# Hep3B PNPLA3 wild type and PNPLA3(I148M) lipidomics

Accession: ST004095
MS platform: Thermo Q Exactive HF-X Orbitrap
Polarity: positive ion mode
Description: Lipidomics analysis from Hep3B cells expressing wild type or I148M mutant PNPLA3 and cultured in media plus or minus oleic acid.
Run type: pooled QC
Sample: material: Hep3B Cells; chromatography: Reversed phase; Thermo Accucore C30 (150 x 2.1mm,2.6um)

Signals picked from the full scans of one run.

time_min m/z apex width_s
0.82 240.180 2.4e6 15
0.82 283.175 1.1e6 13
0.87 258.110 5.6e6 7
0.87 305.157 3.9e6 7
0.87 226.951 2.5e6 5
0.87 277.105 1.4e6 7
0.87 280.092 1.4e6 5
0.87 202.180 8.8e5 10
0.87 275.110 6.2e5 10
0.87 344.228 5.7e5 12
0.88 239.149 5.1e6 12
0.88 256.175 3.2e6 12
0.88 212.149 2.9e6 12
0.88 300.201 1.7e6 12
0.88 414.336 1.5e6 8
0.88 245.099 9.9e5 7
0.88 289.126 8.6e5 7
0.88 303.141 7.3e5 7
0.90 213.110 3.2e6 5
0.90 231.120 3.0e6 7
0.90 245.136 2.1e6 6
0.90 201.110 1.9e6 6
0.90 275.146 1.4e6 7
0.90 237.121 1.0e6 7
0.90 289.162 8.4e5 6
0.90 244.133 7.3e5 9
0.90 209.138 5.9e5 9
0.90 223.154 5.8e5 9
0.90 203.139 5.5e5 7
0.91 251.125 6.8e5 6
0.93 209.201 2.9e6 6
0.93 271.151 1.6e6 8
0.93 243.120 1.5e6 5
0.93 284.206 1.2e6 14
0.93 259.151 8.8e5 7
0.93 287.146 5.9e5 6
0.93 238.141 5.8e5 5
0.93 254.173 5.6e5 7
0.95 257.136 4.8e6 5
0.95 233.078 4.0e6 7
0.95 222.146 2.0e6 6
0.95 285.130 1.2e6 6
0.95 216.159 7.3e5 9
0.95 284.118 7.0e5 7
0.95 301.162 6.8e5 5
0.95 329.193 6.3e5 7
0.96 398.341 5.2e6 8
0.96 331.209 2.8e6 6
0.96 267.156 1.5e6 7
0.96 245.186 9.8e5 8
0.96 252.180 8.7e5 8
0.96 269.136 7.9e5 7
0.96 340.136 7.7e5 7
0.96 268.212 7.3e5 8
0.96 227.164 6.7e5 9
0.96 235.154 6.7e5 7
0.96 212.164 5.6e5 8
0.98 294.154 6.2e6 8
0.98 251.185 3.4e6 8
0.98 315.084 2.4e6 8
0.98 225.138 2.2e6 8
0.98 315.177 1.8e6 7
0.98 203.091 1.3e6 8
0.98 309.227 1.1e6 7
0.98 266.172 1.1e6 7
0.98 280.175 9.1e5 7
0.98 230.175 7.9e5 13
0.98 448.233 7.4e5 8
0.98 439.352 6.9e5 8
0.98 431.206 6.6e5 6
0.98 309.167 6.6e5 7
0.98 350.217 6.3e5 8
0.99 207.159 5.5e6 8
0.99 224.185 3.4e6 8
0.99 244.191 2.3e6 7
0.99 208.169 1.7e6 7
0.99 252.217 1.6e6 8
0.99 263.200 1.6e6 8
0.99 282.204 1.4e6 7
0.99 575.231 1.0e6 6
0.99 286.237 8.1e5 12
0.99 254.136 8.0e5 7
0.99 381.311 8.0e5 9
0.99 429.191 7.4e5 8
0.99 310.222 7.1e5 6
0.99 296.243 6.8e5 9
0.99 293.195 6.4e5 7
0.99 216.196 6.0e5 7
0.99 326.253 5.8e5 7
0.99 308.207 5.7e5 7
1.01 214.180 1.0e6 8
1.01 321.166 7.2e5 7
1.01 232.190 6.1e5 7
1.02 250.177 2.9e6 8
1.02 273.091 7.6e5 8
1.04 259.123 8.2e5 7
1.05 310.235 1.3e6 9
1.05 271.226 7.3e5 9
1.05 209.153 6.9e5 9
1.07 239.128 1.5e6 8
1.07 317.136 8.3e5 10
1.07 284.185 8.0e5 6
1.08 357.956 2.8e6 6
1.08 272.233 5.9e5 8
1.10 338.253 1.9e6 9
1.10 273.253 1.1e6 7
1.10 340.211 9.4e5 7
1.10 282.141 7.2e5 10
1.11 417.217 3.5e6 10
1.11 318.191 1.6e6 9
1.11 322.258 1.2e6 8
1.11 489.303 9.1e5 8
1.11 343.209 8.6e5 11
1.11 366.285 7.1e5 7
1.11 208.039 6.6e5 310
1.13 299.183 2.1e6 9
1.13 277.201 6.6e5 8
1.14 488.264 6.0e6 9
1.14 281.138 4.3e6 10
1.14 474.284 4.1e6 9
1.14 294.227 1.5e6 9
1.14 473.264 9.2e5 9
1.16 544.363 1.4e6 10
1.16 409.342 7.8e5 20
1.16 751.308 5.5e5 6
1.17 225.196 3.6e6 7
1.17 488.300 3.4e6 9
1.17 514.316 2.0e6 9
1.17 446.253 1.6e6 9
1.17 229.674 1.2e6 210
1.17 315.122 1.1e6 9
1.17 249.206 7.8e5 6
1.17 504.276 6.9e5 10
1.17 846.441 6.6e5 8
1.19 332.149 2.6e6 8
1.21 274.274 3.5e6 283
1.21 360.180 3.0e6 9
1.21 331.249 1.2e6 10
1.21 353.078 7.3e5 9
1.22 209.153 9.0e5 9
1.22 230.190 7.7e5 5
1.24 313.321 5.9e6 9
1.24 288.289 2.6e6 9
1.24 343.295 2.4e6 8
1.24 240.232 9.7e5 9
1.27 217.162 1.1e6 8
1.27 272.258 7.8e5 10
1.32 214.253 8.1e5 7
1.35 221.117 7.5e5 14
1.37 322.237 1.6e6 10
1.38 306.264 4.3e6 8
1.40 393.329 7.7e6 6
1.40 304.300 6.2e6 11
1.40 230.248 1.6e6 6
1.40 250.159 1.2e6 6
1.40 289.237 5.6e5 7
1.43 343.154 2.5e6 10
1.43 381.110 1.1e6 9
1.45 388.211 6.3e6 10
1.45 294.206 1.4e6 10
1.45 387.191 9.3e5 9
1.45 254.248 6.0e5 10
1.49 360.180 3.5e6 10
1.49 288.253 2.8e6 10
1.49 344.157 5.7e5 9
1.51 312.230 8.4e5 10
1.54 264.175 2.1e6 7
1.55 298.274 1.5e6 8
1.55 280.263 1.4e6 8
1.55 291.232 7.0e5 12
1.57 267.172 4.2e6 10
1.59 298.347 7.2e5 12
1.62 324.217 2.8e6 11
1.62 437.374 1.3e6 10
1.62 371.326 7.2e5 11
1.62 323.196 5.7e5 11
1.64 399.250 6.1e5 12
1.65 378.321 5.7e5 10
1.67 279.159 6.8e6 10
1.67 301.141 4.6e6 10
1.67 317.115 1.1e6 10
1.67 342.167 1.1e6 10
1.67 579.293 7.7e5 10
1.67 316.321 6.5e5 11
1.68 268.263 6.6e5 11
1.75 468.308 3.1e6 9
1.79 468.389 9.8e5 34
1.79 568.340 7.2e5 12
1.81 512.416 1.4e6 48
1.81 526.293 6.9e5 7
1.87 544.340 1.6e6 14
1.89 494.324 5.3e6 12
1.89 269.209 1.1e6 11
1.90 332.331 1.9e6 12
1.90 425.214 6.9e5 13
1.92 502.293 1.6e6 7
1.93 520.340 1.1e6 18
1.95 258.279 5.5e5 9
2.09 482.324 2.1e6 9
2.09 316.284 1.1e6 12
